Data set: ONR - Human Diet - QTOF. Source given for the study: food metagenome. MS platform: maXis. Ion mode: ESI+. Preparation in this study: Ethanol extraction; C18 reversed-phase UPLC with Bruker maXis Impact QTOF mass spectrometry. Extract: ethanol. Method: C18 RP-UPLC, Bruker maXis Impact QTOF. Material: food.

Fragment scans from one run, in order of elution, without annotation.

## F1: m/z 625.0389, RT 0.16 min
#m/z  intensidade
477.989  402
540.007  1199
558.017  379
622.029  10000
623.031  1676

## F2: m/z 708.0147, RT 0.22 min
#m/z  intensidade
72.082  2272
89.107  2756
112.895  1509
122.925  1633
164.930  4136
192.998  1940
203.052  5107
213.072  1514
219.026  10000
219.083  1381
235.057  6431
251.030  3225
272.911  1776
286.926  1321
365.106  1425
379.009  1434
394.980  1807
705.183  2434

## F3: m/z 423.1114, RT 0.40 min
#m/z  intensidade
113.036  300
214.059  561
215.017  10000
216.020  878
217.068  3738
228.078  483
231.085  4099
232.088  355

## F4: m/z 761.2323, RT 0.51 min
#m/z  intensidade
144.104  1216
203.055  439
365.102  1289
439.142  883
509.157  476
644.006  856
721.956  508
761.230  10000

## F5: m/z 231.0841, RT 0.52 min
#m/z  intensidade
70.066  2170
96.083  457
97.027  450
114.054  1018
124.076  462
142.086  10000
143.089  1217
144.981  450
229.155  7461

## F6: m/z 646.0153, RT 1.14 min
#m/z  intensidade
323.046  495
355.028  613
622.029  528
644.013  10000

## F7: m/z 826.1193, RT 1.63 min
#m/z  intensidade
135.005  354
188.070  2288
189.072  637
203.051  1758
204.053  301
205.098  859
206.102  322
622.029  10000
623.029  1664
644.009  676
747.021  301

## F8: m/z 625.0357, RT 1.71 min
#m/z  intensidade
477.991  393
540.007  1069
558.017  351
622.029  10000
623.031  1680

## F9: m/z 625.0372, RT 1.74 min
#m/z  intensidade
477.989  434
540.006  1187
558.015  355
622.029  10000
623.033  1724

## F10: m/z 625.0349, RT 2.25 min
#m/z  intensidade
477.990  462
540.006  1055
558.017  330
622.029  10000
623.032  1765

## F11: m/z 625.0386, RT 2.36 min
#m/z  intensidade
477.989  453
540.005  1069
558.016  351
622.029  10000
623.032  1705

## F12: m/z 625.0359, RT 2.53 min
#m/z  intensidade
477.990  427
540.006  1052
558.018  327
622.029  10000
623.032  1763

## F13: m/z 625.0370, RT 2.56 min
#m/z  intensidade
477.990  429
540.006  1165
558.018  337
622.029  10000
623.032  1847

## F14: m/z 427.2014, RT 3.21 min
#m/z  intensidade
121.064  2371
145.030  1581
165.092  545
167.119  437
175.074  586
177.055  10000
178.057  1236
183.116  456
187.111  415
203.106  418
211.109  390
229.124  371
247.136  593
265.147  1517
343.167  1670
371.167  1027
373.173  374
427.200  469

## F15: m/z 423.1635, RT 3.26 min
#m/z  intensidade
109.027  384
127.040  400
177.055  2781
277.107  375
423.162  10000

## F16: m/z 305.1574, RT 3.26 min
#m/z  intensidade
130.064  725
132.045  581
145.029  565
157.076  598
177.056  1461
195.091  1821
224.096  470
285.128  642
305.158  10000

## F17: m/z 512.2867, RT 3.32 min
#m/z  intensidade
140.068  10000
141.073  1503
177.053  780
350.229  1022
512.286  2130

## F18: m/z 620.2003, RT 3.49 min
#m/z  intensidade
269.936  496
289.943  754
291.939  508
331.954  1136
351.961  809
353.957  452
373.966  564
393.971  2463
395.968  482
413.976  1462
415.972  1265
455.987  2316
457.985  656
475.994  2107
477.990  3726
540.006  10000
541.010  940
558.016  3220

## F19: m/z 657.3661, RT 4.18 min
#m/z  intensidade
85.028  300
175.040  657
177.058  537
181.051  294
203.035  422
207.064  698
229.047  357
275.039  226
296.162  286
347.076  6333
348.084  1862
349.080  242
445.059  207
455.081  779
495.138  210
622.029  232
657.365  10000

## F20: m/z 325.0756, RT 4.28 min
#m/z  intensidade
110.976  1573
112.991  1641
116.986  1047
124.992  1262
143.002  1755
145.025  986
149.061  999
153.018  10000
154.024  1337
170.999  1127
177.055  7466
178.057  1080
179.036  1019
201.008  1796
215.002  939
219.016  1262
303.086  4004
304.089  1215

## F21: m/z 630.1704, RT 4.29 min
#m/z  intensidade
85.029  486
153.019  1416
177.054  914
185.039  463
201.008  570
303.087  7515
304.091  1008
325.071  2742
331.100  10000
332.107  1105
337.056  742
341.033  927
359.041  856
377.055  700
483.112  4265
484.117  467
487.118  1536
503.084  493

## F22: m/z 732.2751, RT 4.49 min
#m/z  intensidade
203.053  5176
433.200  1790
451.210  4834
452.214  934
459.198  1382
477.202  1110
493.219  1533
495.200  2006
511.229  8340
512.235  1521
555.221  10000
556.227  2092
573.228  1694
631.271  894
675.258  980
691.293  3628
692.295  841
717.264  859

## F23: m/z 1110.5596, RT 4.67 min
#m/z  intensidade
429.212  346
458.376  299
1088.046  310
1089.069  303
1110.555  10000

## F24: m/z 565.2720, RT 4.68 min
#m/z  intensidade
71.051  439
85.028  686
153.018  1768
171.034  459
184.074  459
195.027  499
257.081  10000
258.085  1017
563.253  459

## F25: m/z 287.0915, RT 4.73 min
#m/z  intensidade
131.002  469
132.963  626
133.064  1353
153.018  10000
154.019  787
161.058  3025
162.064  414
237.085  459
287.089  586

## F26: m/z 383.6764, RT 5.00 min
#m/z  intensidade
107.047  786
225.087  608
295.196  615
298.134  1501
304.131  1086
313.141  901
326.159  979
340.165  643
340.664  657
354.670  665
360.672  2280
361.171  836
368.672  2180
369.166  1058
369.669  807
374.673  5439
375.175  2495
383.675  10000

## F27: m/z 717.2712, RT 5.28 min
#m/z  intensidade
504.326  543
555.220  3237
556.221  2399
613.258  1257
622.019  804
657.247  1628
717.267  10000

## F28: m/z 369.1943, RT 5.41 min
#m/z  intensidade
181.010  352
211.065  424
229.075  819
247.086  367
315.085  471
327.045  483
333.176  530
343.082  10000
351.184  317
357.101  1083
358.104  1890
369.190  304

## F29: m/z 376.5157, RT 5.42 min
#m/z  intensidade
315.087  326
316.088  686
330.112  395
343.081  1445
344.085  10000
345.087  1758
358.101  1207
359.107  1188
374.132  3462

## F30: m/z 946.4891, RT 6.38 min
#m/z  intensidade
343.069  815
361.076  3719
362.073  312
379.085  327
946.482  10000

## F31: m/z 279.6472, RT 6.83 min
#m/z  intensidade
86.098  1851
97.968  577
104.107  1895
110.976  1356
112.991  2122
118.920  884
125.000  5693
136.931  2056
154.942  1912
162.946  2971
166.064  1404
180.958  2454
181.027  1247
184.073  10000
185.077  555
192.959  656
198.968  1321
240.099  2188

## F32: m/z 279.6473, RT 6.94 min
#m/z  intensidade
86.098  996
95.087  979
104.107  7344
112.992  4976
118.921  1328
125.001  4011
131.002  2380
136.931  3799
149.013  764
154.942  1333
162.948  3901
166.062  2290
180.957  4304
184.073  10000
192.959  2238
198.968  716
210.965  923
228.978  1031

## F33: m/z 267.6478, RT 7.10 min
#m/z  intensidade
86.098  1492
98.986  721
104.107  6553
112.991  4094
118.921  2427
124.999  1375
131.002  1702
136.932  4045
149.012  646
154.942  1514
162.947  4468
166.064  943
180.959  3604
184.074  10000
192.960  1262
198.968  2130
210.971  785
216.980  781

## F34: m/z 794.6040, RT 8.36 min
#m/z  intensidade
125.000  434
184.074  10000
185.077  1093
186.076  380
605.551  618
606.551  1617
607.562  483
794.610  384

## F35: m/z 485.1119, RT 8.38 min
#m/z  intensidade
375.176  529
485.112  10000

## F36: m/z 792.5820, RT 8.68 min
#m/z  intensidade
184.074  10000
185.077  1248
605.551  1135
606.555  600
789.617  613

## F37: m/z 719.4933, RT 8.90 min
#m/z  intensidade
184.073  9004
185.077  527
282.281  348
306.282  443
308.294  3250
309.294  622
313.270  372
716.461  759
719.491  10000

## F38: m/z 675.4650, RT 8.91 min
#m/z  intensidade
184.076  127
672.429  113
672.938  316
675.464  10000

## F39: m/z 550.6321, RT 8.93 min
#m/z  intensidade
550.632  10000

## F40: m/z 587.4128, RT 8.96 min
#m/z  intensidade
558.006  150
587.413  10000

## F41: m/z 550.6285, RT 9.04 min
#m/z  intensidade
207.033  545
223.064  2910
225.045  1179
227.042  423
266.999  752
281.053  467
285.009  815
299.062  1429
355.069  3342
550.628  10000

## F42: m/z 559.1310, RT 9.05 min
#m/z  intensidade
223.062  399
224.063  264
225.035  151
225.064  266
227.043  242
266.999  234
267.997  163
268.997  156
281.049  246
282.055  206
283.051  176
285.010  204
300.056  168
302.058  169
355.074  271
356.073  247
357.066  467
559.131  10000

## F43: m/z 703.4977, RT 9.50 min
#m/z  intensidade
184.073  1075
313.274  312
339.291  361
364.261  173
603.535  250
699.969  145
703.496  10000

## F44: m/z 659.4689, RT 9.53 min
#m/z  intensidade
659.470  10000

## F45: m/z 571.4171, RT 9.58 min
#m/z  intensidade
137.056  396
242.845  269
283.261  461
284.296  1031
311.293  554
312.329  556
568.561  720
569.295  229
569.581  577
571.418  10000

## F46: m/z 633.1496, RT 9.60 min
#m/z  intensidade
223.064  513
224.063  273
225.061  313
226.040  149
266.998  240
281.050  214
282.053  157
285.010  226
287.009  180
299.065  173
301.058  180
355.071  390
356.069  482
357.070  758
358.068  184
372.101  216
373.100  147
633.149  10000

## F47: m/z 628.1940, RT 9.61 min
#m/z  intensidade
73.047  1151
207.034  1049
223.065  4773
224.066  1588
225.044  1580
267.000  2335
281.052  2272
282.054  984
285.011  2698
299.062  3562
300.065  944
341.017  1042
355.070  10000
356.070  3408
357.067  2109
359.029  1774
371.102  2272
429.089  975

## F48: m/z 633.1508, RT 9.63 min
#m/z  intensidade
223.065  484
224.064  385
225.058  448
268.001  264
268.999  209
283.058  279
285.010  290
287.009  317
299.061  224
300.064  258
355.069  235
356.075  349
357.067  1030
358.066  404
373.097  213
431.095  273
630.551  222
633.150  10000

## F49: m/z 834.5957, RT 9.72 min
#m/z  intensidade
86.097  534
125.001  462
146.981  2717
184.074  10000
185.073  679
207.999  1109
573.493  544
629.550  954
651.529  1285
652.533  1250
653.560  895
654.544  482
766.576  844
775.527  1144
776.533  1085
777.540  572
778.556  930
834.602  2233

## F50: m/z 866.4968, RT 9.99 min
#m/z  intensidade
104.107  748
120.966  540
184.078  1273
207.999  2167
289.981  530
303.988  1522
305.983  10000
306.981  1829
307.984  738
603.546  576
605.564  530
628.271  566
683.596  2405
684.608  862
808.597  1122
809.586  561
810.588  811
866.497  6050

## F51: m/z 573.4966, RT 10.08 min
#m/z  intensidade
195.063  535
198.186  522
336.300  961
571.412  1483
573.495  10000

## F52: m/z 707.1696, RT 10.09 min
#m/z  intensidade
184.073  228
223.067  260
224.069  147
225.060  126
283.053  136
285.012  96
299.065  193
300.062  134
301.055  137
355.070  441
356.073  344
357.070  418
358.073  190
359.031  197
361.028  264
373.099  127
431.083  130
707.168  10000

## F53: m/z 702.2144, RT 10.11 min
#m/z  intensidade
223.064  3936
225.045  1203
266.999  1754
281.052  2163
285.011  2163
297.083  1123
299.063  3684
339.290  1598
341.019  1998
342.022  1027
355.070  10000
356.070  2646
357.070  2056
359.027  2729
360.031  1436
371.102  1851
372.101  1116
429.089  2434

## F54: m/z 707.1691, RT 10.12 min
#m/z  intensidade
184.074  766
223.063  330
267.003  246
285.012  493
287.007  285
299.064  365
300.062  191
313.274  305
341.015  193
342.022  221
355.070  607
357.069  773
358.068  194
359.028  213
361.029  507
373.101  219
431.087  317
707.170  10000

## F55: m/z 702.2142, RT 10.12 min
#m/z  intensidade
149.046  798
184.073  1829
223.063  3789
224.067  884
225.047  1096
281.050  1356
285.009  1086
297.083  889
299.063  2544
339.290  2406
355.072  10000
356.073  1819
357.067  1865
359.028  2291
361.028  844
371.104  1045
373.100  1008
430.088  775

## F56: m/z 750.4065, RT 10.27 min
#m/z  intensidade
184.073  10000
185.078  1769
186.077  649
577.519  405
709.383  5757
710.384  2419
711.380  3542
712.385  1060
747.600  604

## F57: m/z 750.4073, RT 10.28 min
#m/z  intensidade
184.073  10000
185.077  1536
186.077  521
709.381  4814
710.382  2803
711.383  2991
712.391  898
713.386  302
747.604  446

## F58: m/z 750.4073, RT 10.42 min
#m/z  intensidade
184.074  7354
185.078  1350
186.077  573
709.381  10000
710.385  5137
711.382  6143
712.384  2178
713.383  529

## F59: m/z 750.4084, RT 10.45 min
#m/z  intensidade
184.074  6519
185.077  1254
186.079  428
709.380  10000
710.381  5410
711.380  5391
712.386  1927
713.380  373
747.605  338

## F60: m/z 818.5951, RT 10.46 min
#m/z  intensidade
146.983  320
184.074  10000
185.077  1415
186.077  305
631.566  1510
632.570  504
633.578  1154
634.585  545
759.532  395
760.538  340
815.561  442
815.631  625
816.064  664
818.604  321

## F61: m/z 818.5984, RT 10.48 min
#m/z  intensidade
124.999  391
146.982  499
184.073  10000
185.076  845
186.076  334
631.564  1650
632.571  872
633.582  1136
634.589  632
674.615  482
759.529  369
815.553  324
815.639  417
818.601  476

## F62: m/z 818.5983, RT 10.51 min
#m/z  intensidade
184.074  10000
185.078  1290
186.077  317
630.564  328
631.569  1302
632.571  578
633.581  1038
634.580  406
674.613  353
815.633  465

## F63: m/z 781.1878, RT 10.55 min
#m/z  intensidade
149.044  305
184.074  10000
185.078  405
223.063  594
281.054  302
355.073  724
356.068  458
357.067  715
371.100  326
373.105  353
391.321  1170
392.293  305
599.497  490
601.515  320
723.487  378
781.189  6479

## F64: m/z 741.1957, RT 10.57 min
#m/z  intensidade
147.066  334
149.045  711
167.055  307
184.074  10000
185.077  482
221.086  302
225.043  408
239.096  589
281.051  1136
299.063  1272
300.062  389
301.061  338
341.020  478
355.070  489
359.029  634
415.039  547

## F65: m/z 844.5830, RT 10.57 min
#m/z  intensidade
164.009  684
184.074  6558
185.074  1243
208.004  487
283.997  394
365.105  456
656.570  1025
657.581  1140
658.582  1160
659.598  1077
660.594  528
783.181  668
784.185  430
840.647  440
841.651  917
844.581  10000

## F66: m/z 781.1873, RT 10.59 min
#m/z  intensidade
146.981  615
184.074  8062
223.061  359
285.008  406
299.062  389
301.060  504
343.016  343
355.069  1252
356.069  1126
357.071  1083
358.065  417
359.028  372
360.029  454
361.025  373
373.099  406
391.322  912
430.092  381
781.188  10000

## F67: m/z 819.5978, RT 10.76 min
#m/z  intensidade
86.096  579
184.074  10000
341.301  668
631.563  1515
632.569  1133
633.570  1356
634.592  1006
759.528  694

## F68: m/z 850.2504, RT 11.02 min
#m/z  intensidade
149.045  723
223.064  2059
267.000  804
281.051  1696
285.009  1324
299.064  1992
300.065  770
341.018  1569
355.070  10000
356.071  3179
357.068  1844
359.027  2356
360.030  760
371.102  3906
372.103  1295
429.087  2240
430.092  1065
445.120  1155

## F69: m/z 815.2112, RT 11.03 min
#m/z  intensidade
147.067  1300
149.045  2001
184.074  8525
207.031  1127
221.085  2883
225.045  1274
239.095  3657
267.001  1323
281.052  2644
285.011  1779
299.061  3523
300.063  1548
341.018  1219
355.070  10000
356.071  2883
357.069  1882
359.027  2001
415.036  2375

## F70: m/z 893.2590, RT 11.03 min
#m/z  intensidade
149.045  1054
221.085  1317
223.065  1400
239.095  921
281.052  2347
285.010  1660
299.062  1941
341.019  1571
355.071  10000
356.069  3147
357.069  2394
359.032  2426
371.104  2290
372.105  976
415.039  1233
429.090  2197
430.090  1187
445.120  979

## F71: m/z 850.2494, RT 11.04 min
#m/z  intensidade
73.047  791
223.063  2128
266.998  831
281.051  1235
285.009  1689
299.062  2031
300.066  1124
341.017  1686
355.072  10000
356.069  2827
357.068  1680
359.026  2227
360.031  1010
371.101  2695
372.102  945
429.088  2096
430.092  1082
445.120  941

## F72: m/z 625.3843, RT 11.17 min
#m/z  intensidade
393.971  317
477.990  536
540.006  1172
541.009  305
558.017  443
622.029  10000
623.032  2786

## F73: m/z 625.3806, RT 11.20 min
#m/z  intensidade
393.970  304
477.989  487
540.006  1209
558.017  393
622.029  10000
623.032  2732

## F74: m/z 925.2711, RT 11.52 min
#m/z  intensidade
223.063  1609
225.049  883
281.050  1420
285.011  1501
297.083  1008
299.062  2507
341.019  2106
355.070  10000
356.073  3616
357.068  1516
359.028  2303
360.029  1133
371.101  4089
372.102  1770
373.095  939
429.090  2722
430.090  1711
445.121  1400
